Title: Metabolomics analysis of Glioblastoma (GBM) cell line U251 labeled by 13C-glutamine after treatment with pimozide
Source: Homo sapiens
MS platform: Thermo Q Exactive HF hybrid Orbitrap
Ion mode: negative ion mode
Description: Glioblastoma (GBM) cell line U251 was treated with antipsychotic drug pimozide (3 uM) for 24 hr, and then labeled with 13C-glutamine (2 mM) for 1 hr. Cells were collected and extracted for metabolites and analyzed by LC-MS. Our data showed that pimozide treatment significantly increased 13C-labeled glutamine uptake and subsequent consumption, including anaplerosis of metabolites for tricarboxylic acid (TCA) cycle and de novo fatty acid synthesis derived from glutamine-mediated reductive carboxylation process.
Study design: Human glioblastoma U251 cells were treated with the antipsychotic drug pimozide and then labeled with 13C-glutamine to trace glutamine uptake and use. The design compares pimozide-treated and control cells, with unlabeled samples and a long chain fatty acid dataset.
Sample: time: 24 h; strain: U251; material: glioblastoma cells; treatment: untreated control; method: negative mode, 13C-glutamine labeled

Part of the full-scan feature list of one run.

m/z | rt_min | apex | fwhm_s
215.092 | 4.74 | 1.7e5 | 3
146.988 | 4.74 | 1.6e5 | 2
154.993 | 4.74 | 1.6e5 | 1
439.003 | 4.74 | 1.6e5 | 2
115.040 | 4.74 | 1.5e6 | 2
265.148 | 4.74 | 1.3e6 | 1
226.995 | 4.74 | 1.2e6 | 1
259.001 | 4.74 | 9.8e5 | 1
325.184 | 4.74 | 6.2e5 | 1
241.010 | 4.74 | 4.9e5 | 1
168.990 | 4.74 | 4.4e5 | 1
115.076 | 4.74 | 4.1e5 | 1
162.999 | 4.74 | 4.1e5 | 1
200.998 | 4.74 | 3.0e5 | 1
94.995 | 4.74 | 2.6e5 | 2
142.992 | 4.74 | 2.6e5 | 1
212.979 | 4.74 | 2.6e5 | 1
257.005 | 4.74 | 2.4e5 | 2
101.061 | 4.74 | 2.2e5 | 1
137.024 | 4.74 | 1.8e5 | 1
150.998 | 4.74 | 1.7e5 | 2
573.272 | 4.74 | 1.6e5 | 1
130.993 | 4.74 | 1.4e6 | 1
194.989 | 4.74 | 1.3e6 | 1
187.061 | 4.74 | 6.9e5 | 1
311.168 | 4.74 | 4.2e5 | 1
481.013 | 4.74 | 2.7e5 | 1
128.997 | 4.74 | 2.4e5 | 1
217.108 | 4.74 | 2.0e5 | 2
206.989 | 4.74 | 1.9e5 | 2
531.008 | 4.74 | 1.7e5 | 2
519.009 | 4.74 | 1.7e5 | 1
499.001 | 4.74 | 1.7e5 | 2
297.153 | 4.74 | 1.6e5 | 1
171.066 | 4.74 | 1.2e6 | 1
118.993 | 4.74 | 8.0e5 | 1
209.004 | 4.74 | 7.3e5 | 1
513.019 | 4.74 | 2.1e5 | 2
449.007 | 4.74 | 2.1e5 | 2
127.077 | 4.74 | 2.0e5 | 1
495.031 | 4.74 | 2.0e5 | 2
334.997 | 4.74 | 1.8e5 | 5
236.998 | 4.74 | 1.6e5 | 3
254.989 | 4.75 | 2.2e5 | 2
501.022 | 4.75 | 1.9e5 | 2
147.066 | 4.75 | 1.7e5 | 1
176.998 | 4.75 | 1.2e6 | 1
463.024 | 4.75 | 2.3e5 | 2
469.016 | 4.75 | 1.8e5 | 1
183.066 | 4.75 | 3.4e5 | 1
170.988 | 4.75 | 2.7e5 | 2
416.999 | 4.75 | 1.7e5 | 2
399.011 | 4.75 | 2.5e5 | 2
431.019 | 4.75 | 2.3e5 | 2
317.006 | 4.75 | 2.0e5 | 5
413.028 | 4.75 | 1.7e5 | 2
437.008 | 4.75 | 1.7e5 | 1
92.996 | 4.76 | 7.2e5 | 2
222.983 | 4.76 | 4.5e5 | 1
158.987 | 4.76 | 2.3e5 | 1
367.003 | 4.76 | 2.2e5 | 4
404.999 | 4.76 | 1.7e5 | 2
387.012 | 4.76 | 2.0e5 | 3
381.021 | 4.76 | 2.0e5 | 2
179.035 | 4.76 | 1.7e5 | 1
144.992 | 4.76 | 1.6e6 | 1
87.045 | 4.76 | 2.6e5 | 1
159.007 | 4.76 | 1.9e5 | 2
230.960 | 4.76 | 1.6e5 | 1
152.997 | 4.77 | 2.1e5 | 3
207.030 | 4.77 | 1.6e5 | 1
342.087 | 4.77 | 4.3e5 | 2
148.007 | 4.78 | 2.5e5 | 2
226.978 | 4.78 | 9.7e5 | 1
212.911 | 4.78 | 4.2e5 | 1
218.067 | 4.78 | 4.0e5 | 6
248.960 | 4.78 | 4.6e5 | 1
173.045 | 4.79 | 7.1e5 | 2
306.026 | 4.79 | 8.1e5 | 1
352.875 | 4.79 | 3.1e5 | 2
209.095 | 4.79 | 1.7e5 | 1
291.959 | 4.79 | 2.5e5 | 2
316.898 | 4.79 | 1.9e5 | 2
114.056 | 4.79 | 3.7e5 | 2
325.861 | 4.80 | 2.8e5 | 1
264.944 | 4.80 | 2.4e5 | 2
327.857 | 4.80 | 2.4e5 | 2
219.947 | 4.80 | 1.8e5 | 1
364.102 | 4.80 | 2.9e5 | 2
349.013 | 4.80 | 2.5e5 | 5
384.130 | 4.80 | 2.2e5 | 1
204.993 | 4.80 | 4.0e5 | 2
146.082 | 4.81 | 1.1e6 | 1
88.040 | 4.81 | 7.4e5 | 2
133.051 | 4.81 | 6.7e5 | 2
277.086 | 4.81 | 5.6e5 | 1
160.062 | 4.81 | 4.5e5 | 2
284.999 | 4.81 | 4.3e5 | 3
316.081 | 4.81 | 3.2e5 | 2
331.022 | 4.81 | 2.2e5 | 2
330.101 | 4.81 | 2.2e5 | 2
355.001 | 4.81 | 2.0e5 | 3
210.958 | 4.81 | 1.7e5 | 2
378.945 | 4.81 | 1.4e6 | 2
459.195 | 4.81 | 1.3e6 | 1
317.022 | 4.81 | 9.1e5 | 2
342.968 | 4.81 | 6.8e5 | 2
303.082 | 4.81 | 6.4e5 | 3
267.009 | 4.81 | 4.6e5 | 2
273.030 | 4.81 | 3.5e5 | 2
334.023 | 4.81 | 3.4e5 | 1
316.034 | 4.81 | 3.2e5 | 2
301.026 | 4.81 | 2.8e5 | 2
299.016 | 4.81 | 2.6e5 | 2
198.808 | 4.81 | 2.1e5 | 7
352.162 | 4.81 | 1.7e5 | 1
287.011 | 4.81 | 1.7e5 | 2
223.003 | 4.81 | 1.6e5 | 3
380.942 | 4.81 | 1.2e6 | 2
344.965 | 4.81 | 3.9e5 | 2
346.112 | 4.81 | 3.4e5 | 2
226.994 | 4.81 | 3.2e5 | 1
276.061 | 4.81 | 2.8e5 | 2
302.990 | 4.81 | 1.6e5 | 2
363.027 | 4.82 | 5.0e5 | 3
352.998 | 4.82 | 4.7e5 | 2
235.004 | 4.82 | 2.0e5 | 4
129.019 | 4.82 | 7.8e5 | 2
193.815 | 4.82 | 3.8e5 | 12
337.002 | 4.82 | 3.7e5 | 2
379.948 | 4.82 | 1.6e5 | 2
132.900 | 4.82 | 1.6e5 | 17
136.892 | 4.82 | 1.1e6 | 23
285.125 | 4.82 | 3.9e5 | 2
135.895 | 4.82 | 3.6e5 | 23
234.043 | 4.83 | 1.9e5 | 2
98.939 | 4.84 | 2.6e5 | 17
101.941 | 4.84 | 2.0e5 | 16
101.934 | 4.85 | 5.7e5 | 19
71.014 | 4.85 | 2.1e5 | 2
115.004 | 4.85 | 1.6e6 | 2
145.924 | 4.85 | 3.8e5 | 17
142.929 | 4.85 | 2.0e5 | 16
272.980 | 4.86 | 2.3e5 | 2
118.924 | 4.86 | 1.3e6 | 17
189.921 | 4.86 | 1.9e5 | 17
181.838 | 4.86 | 1.9e5 | 23
161.914 | 4.86 | 2.5e5 | 4
146.966 | 4.87 | 3.5e5 | 4
540.330 | 4.87 | 1.7e5 | 2
224.827 | 4.87 | 2.3e5 | 4
189.077 | 4.87 | 1.7e5 | 4
222.830 | 4.88 | 2.6e5 | 5
153.869 | 4.89 | 8.9e5 | 27
137.011 | 4.89 | 3.6e5 | 2
155.866 | 4.89 | 5.8e5 | 27
181.051 | 4.89 | 4.8e5 | 2
252.088 | 4.89 | 7.0e5 | 3
235.918 | 4.90 | 1.7e5 | 2
216.945 | 4.90 | 1.0e6 | 2
99.009 | 4.90 | 2.6e5 | 2
199.942 | 4.90 | 1.9e5 | 2
185.007 | 4.90 | 1.9e5 | 2
76.039 | 4.90 | 1.8e5 | 2
120.029 | 4.90 | 1.7e5 | 2
73.029 | 4.90 | 6.6e5 | 2
220.958 | 4.90 | 3.7e5 | 2
277.861 | 4.90 | 3.6e5 | 2
279.857 | 4.90 | 3.1e5 | 2
126.936 | 4.91 | 5.7e5 | 2
128.933 | 4.91 | 3.6e5 | 2
100.926 | 4.91 | 3.3e5 | 16
145.992 | 4.91 | 2.3e5 | 3
171.947 | 4.91 | 2.0e5 | 3
207.013 | 4.91 | 1.9e5 | 2
215.936 | 4.91 | 1.7e5 | 2
157.931 | 4.92 | 3.2e5 | 3
128.010 | 4.92 | 2.3e5 | 11
126.905 | 4.94 | 5.0e5 | 2
153.982 | 4.95 | 1.6e6 | 2
261.070 | 4.95 | 2.4e5 | 3
124.991 | 4.96 | 4.1e5 | 2
317.830 | 4.96 | 3.7e5 | 11
177.903 | 4.96 | 2.4e5 | 11
179.841 | 4.96 | 2.2e5 | 25
213.880 | 4.97 | 6.9e5 | 11
315.833 | 4.97 | 4.8e5 | 11
256.822 | 4.97 | 4.4e5 | 15
215.876 | 4.97 | 3.0e5 | 12
221.842 | 4.97 | 2.2e5 | 16
164.836 | 4.97 | 1.6e5 | 11
216.087 | 4.97 | 1.1e6 | 2
204.087 | 4.98 | 5.8e5 | 3
144.030 | 4.98 | 1.9e5 | 3
203.002 | 4.99 | 6.1e5 | 2
82.954 | 4.99 | 2.5e5 | 2
175.061 | 4.99 | 2.7e5 | 3
321.887 | 5.00 | 2.9e5 | 3
260.970 | 5.00 | 2.9e5 | 3
285.910 | 5.00 | 3.7e5 | 3
